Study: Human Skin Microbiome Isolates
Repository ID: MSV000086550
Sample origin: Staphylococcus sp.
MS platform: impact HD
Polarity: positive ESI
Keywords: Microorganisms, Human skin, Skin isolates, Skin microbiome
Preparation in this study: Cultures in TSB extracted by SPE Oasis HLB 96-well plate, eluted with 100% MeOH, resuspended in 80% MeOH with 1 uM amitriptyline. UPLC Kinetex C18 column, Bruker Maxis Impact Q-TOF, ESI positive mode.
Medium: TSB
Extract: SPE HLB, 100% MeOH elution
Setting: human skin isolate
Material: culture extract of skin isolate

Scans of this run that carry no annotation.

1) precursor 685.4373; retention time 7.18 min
(685.4370;100)

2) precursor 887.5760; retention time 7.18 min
(645.3443;9)
(646.3456;4)
(673.3858;1)
(685.4425;2)
(887.5765;100)

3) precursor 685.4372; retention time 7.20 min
(685.4369;100)

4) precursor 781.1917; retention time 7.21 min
(73.0125;2)
(118.0599;2)
(124.0591;2)
(149.0192;2)
(168.0316;2)
(194.9832;3)
(223.0454;4)
(225.0266;2)
(284.9943;4)
(299.0496;4)
(300.0500;5)
(343.0018;2)
(355.0629;11)
(356.0619;8)
(357.0575;8)
(359.0196;4)
(360.0277;2)
(361.0167;6)
(372.0973;2)
(373.0916;4)
(429.0893;2)
(431.0734;3)
(551.3279;6)
(607.3834;3)
(608.4005;2)
(663.4463;3)
(779.5287;2)
(781.1886;100)

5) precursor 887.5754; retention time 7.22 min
(190.8811;5)
(300.2475;3)
(631.3427;4)
(645.3421;11)
(646.3653;3)
(659.3660;3)
(685.4316;4)
(887.5757;100)

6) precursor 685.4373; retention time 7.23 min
(685.3439;1)
(685.4373;100)

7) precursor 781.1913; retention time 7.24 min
(122.0693;1)
(167.0319;1)
(223.0504;3)
(224.0515;2)
(225.0432;3)
(281.0357;2)
(282.0342;2)
(283.0348;2)
(297.0696;2)
(299.0497;8)
(300.0485;3)
(301.0471;4)
(355.0599;9)
(356.0607;9)
(357.0570;7)
(358.0585;2)
(359.0179;4)
(360.0202;4)
(361.0173;4)
(362.0190;1)
(373.0871;3)
(374.0875;2)
(430.0774;2)
(431.0818;3)
(495.2639;1)
(551.3163;1)
(607.3934;2)
(781.1906;100)

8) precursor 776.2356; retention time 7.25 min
(149.0195;7)
(167.0319;6)
(194.9835;9)
(223.0467;36)
(224.0468;8)
(225.0250;18)
(239.0780;6)
(281.0359;11)
(282.0388;8)
(284.9957;28)
(297.0690;12)
(299.0485;56)
(300.0498;16)
(301.0467;13)
(341.0064;18)
(355.0611;100)
(356.0607;42)
(357.0593;25)
(359.0194;44)
(360.0196;17)
(361.0192;11)
(371.0908;41)
(372.0919;14)
(373.0872;8)
(429.0808;28)
(430.0800;12)
(431.0818;6)
(445.1150;11)

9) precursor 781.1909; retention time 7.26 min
(73.0099;2)
(124.0625;2)
(167.0345;2)
(223.0463;6)
(225.0361;3)
(227.0245;2)
(281.0391;2)
(283.0347;2)
(284.9972;3)
(286.0013;2)
(299.0508;5)
(300.0495;3)
(301.0471;4)
(341.0080;2)
(355.0614;12)
(356.0611;10)
(357.0596;9)
(358.0591;3)
(359.0158;4)
(360.0199;4)
(361.0220;4)
(371.0931;2)
(372.0935;2)
(373.0892;2)
(431.0819;2)
(551.3336;2)
(607.3885;2)
(781.1898;100)

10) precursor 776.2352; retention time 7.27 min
(149.0191;8)
(167.0320;12)
(194.9850;10)
(223.0467;32)
(224.0455;7)
(225.0278;14)
(239.0798;7)
(281.0376;11)
(284.9976;18)
(285.9989;8)
(297.0715;13)
(299.0491;56)
(300.0509;13)
(301.0484;11)
(341.0064;13)
(355.0597;100)
(356.0626;35)
(357.0569;27)
(359.0194;38)
(360.0201;14)
(371.0927;31)
(372.0927;14)
(373.0820;7)
(429.0811;19)
(430.0833;8)
(431.0805;6)
(445.1146;7)
(446.1106;6)

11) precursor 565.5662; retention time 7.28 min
(281.2797;16)
(282.2655;87)
(283.2694;15)
(284.2764;3)
(299.2950;15)
(300.2962;4)
(309.3156;14)
(310.2980;100)
(311.3037;14)
(312.3034;3)
(327.3256;22)
(328.3258;3)
(565.5633;7)

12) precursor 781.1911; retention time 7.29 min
(105.0386;2)
(167.0300;2)
(223.0464;6)
(225.0320;3)
(281.0385;2)
(284.9954;2)
(285.9981;3)
(286.9937;3)
(297.0718;2)
(299.0482;8)
(300.0490;4)
(301.0470;6)
(341.0070;4)
(355.0601;15)
(356.0601;9)
(357.0595;11)
(358.0599;5)
(359.0199;6)
(360.0222;4)
(361.0165;4)
(371.0899;4)
(372.0969;4)
(373.0926;3)
(430.0806;2)
(431.0826;4)
(551.3217;2)
(607.3946;2)
(781.1910;100)

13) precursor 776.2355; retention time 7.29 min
(73.0114;8)
(149.0206;8)
(167.0336;13)
(194.9819;10)
(223.0447;27)
(224.0476;6)
(225.0259;7)
(281.0349;11)
(284.9943;22)
(285.9991;5)
(297.0678;7)
(298.0717;6)
(299.0504;46)
(300.0498;13)
(301.0475;8)
(341.0060;13)
(355.0614;100)
(356.0593;29)
(357.0564;18)
(359.0187;33)
(360.0212;7)
(361.0149;9)
(371.0935;32)
(372.0941;6)
(373.0891;7)
(429.0823;18)
(430.0842;7)
(431.0744;5)

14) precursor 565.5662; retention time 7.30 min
(123.0900;4)
(158.9428;4)
(209.0569;3)
(281.2816;17)
(282.2661;100)
(283.2692;22)
(284.2790;9)
(299.2925;28)
(300.2936;4)
(301.2964;6)
(309.3135;13)
(310.2999;88)
(311.3043;22)
(312.3102;6)
(327.3257;17)
(328.3335;7)
(563.3616;5)
(565.5631;11)

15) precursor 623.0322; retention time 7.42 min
(125.9642;5)
(269.9229;4)
(289.9300;7)
(290.9148;6)
(291.9252;5)
(329.9470;4)
(331.9448;12)
(333.9396;4)
(351.9494;11)
(353.9478;5)
(373.9564;4)
(393.9636;24)
(395.9605;5)
(413.9707;16)
(415.9654;14)
(455.9819;20)
(457.9781;6)
(475.9896;23)
(477.9860;38)
(478.9845;5)
(540.0041;100)
(541.0053;9)
(558.0154;32)
(559.0188;4)
(623.0308;90)

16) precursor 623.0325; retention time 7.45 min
(269.9221;5)
(289.9293;8)
(291.9250;6)
(329.9468;4)
(331.9428;12)
(333.9402;4)
(351.9509;10)
(352.9362;5)
(353.9471;4)
(373.9557;6)
(393.9635;27)
(395.9587;5)
(413.9712;15)
(415.9670;13)
(455.9832;21)
(457.9787;6)
(475.9899;21)
(477.9850;37)
(540.0034;100)
(541.0060;10)
(558.0148;33)
(623.0326;97)

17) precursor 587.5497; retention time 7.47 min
(197.0583;4)
(226.9339;2)
(437.1938;3)
(438.1902;3)
(455.9791;2)
(475.9850;2)
(558.0160;7)
(585.4372;2)
(585.5000;2)
(586.0409;3)
(587.5467;100)

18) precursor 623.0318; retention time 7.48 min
(287.9333;5)
(289.9294;6)
(331.9426;12)
(333.9386;4)
(351.9502;8)
(353.9472;6)
(393.9630;20)
(413.9697;13)
(415.9653;15)
(455.9814;17)
(457.9768;9)
(475.9893;21)
(477.9859;40)
(540.0040;100)
(541.0065;10)
(558.0147;33)
(623.0315;99)

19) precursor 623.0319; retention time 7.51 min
(289.9299;6)
(291.9259;4)
(331.9432;11)
(351.9502;7)
(393.9637;23)
(413.9709;15)
(415.9652;14)
(455.9823;19)
(457.9802;7)
(475.9889;22)
(477.9841;39)
(478.9868;4)
(540.0031;100)
(541.0059;10)
(558.0145;32)
(559.0171;4)
(623.0320;95)

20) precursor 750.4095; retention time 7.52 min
(695.3454;2)
(709.3824;100)
(710.3843;49)
(711.3821;54)
(712.3839;20)
(713.3892;4)

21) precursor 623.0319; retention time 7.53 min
(125.9644;5)
(269.9220;4)
(287.9345;4)
(289.9308;7)
(290.9154;5)
(291.9254;4)
(311.9353;4)
(329.9491;4)
(331.9430;11)
(333.9390;6)
(349.9533;4)
(351.9497;6)
(353.9471;4)
(373.9545;5)
(393.9637;25)
(395.9587;4)
(411.9762;4)
(413.9696;15)
(415.9648;13)
(455.9822;21)
(457.9789;5)
(475.9902;26)
(477.9839;39)
(540.0041;100)
(541.0040;9)
(558.0146;30)
(623.0321;84)

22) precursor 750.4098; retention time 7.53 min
(709.3824;100)
(710.3844;42)
(711.3818;55)
(712.3856;17)
(713.3846;3)

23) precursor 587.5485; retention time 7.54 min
(80.9132;4)
(437.1850;2)
(455.9757;2)
(475.9970;3)
(545.3546;3)
(558.0112;12)
(585.4446;2)
(586.0458;4)
(587.5480;100)

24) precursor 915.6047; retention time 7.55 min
(299.2418;3)
(645.3492;5)
(673.3765;5)
(915.6083;100)

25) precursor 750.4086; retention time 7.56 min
(709.3834;100)
(710.3845;46)
(711.3809;60)
(712.3844;23)
(713.3894;3)

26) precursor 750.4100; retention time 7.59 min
(693.3547;3)
(695.3481;2)
(709.3821;100)
(710.3848;53)
(711.3822;61)
(712.3879;24)
(713.3864;4)

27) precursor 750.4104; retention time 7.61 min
(693.3563;2)
(709.3815;100)
(710.3865;50)
(711.3815;58)
(712.3826;17)
(713.3880;4)

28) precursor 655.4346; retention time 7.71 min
(123.0170;3)
(255.1174;5)
(283.2508;3)
(417.2389;4)
(443.2816;3)
(445.2655;37)
(446.2699;8)
(460.2898;97)
(461.2932;32)
(462.2960;8)
(478.3029;4)
(653.3328;3)
(655.4330;100)

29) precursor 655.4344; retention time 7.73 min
(417.2378;4)
(443.2846;3)
(445.2664;25)
(446.2724;9)
(460.2900;81)
(461.2931;26)
(462.3018;6)
(655.4343;100)

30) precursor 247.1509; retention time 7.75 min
(83.0284;4)
(107.0309;11)
(120.0540;3)
(124.0594;100)
(125.0624;6)
(148.0625;23)
(165.0892;8)
(189.0906;3)
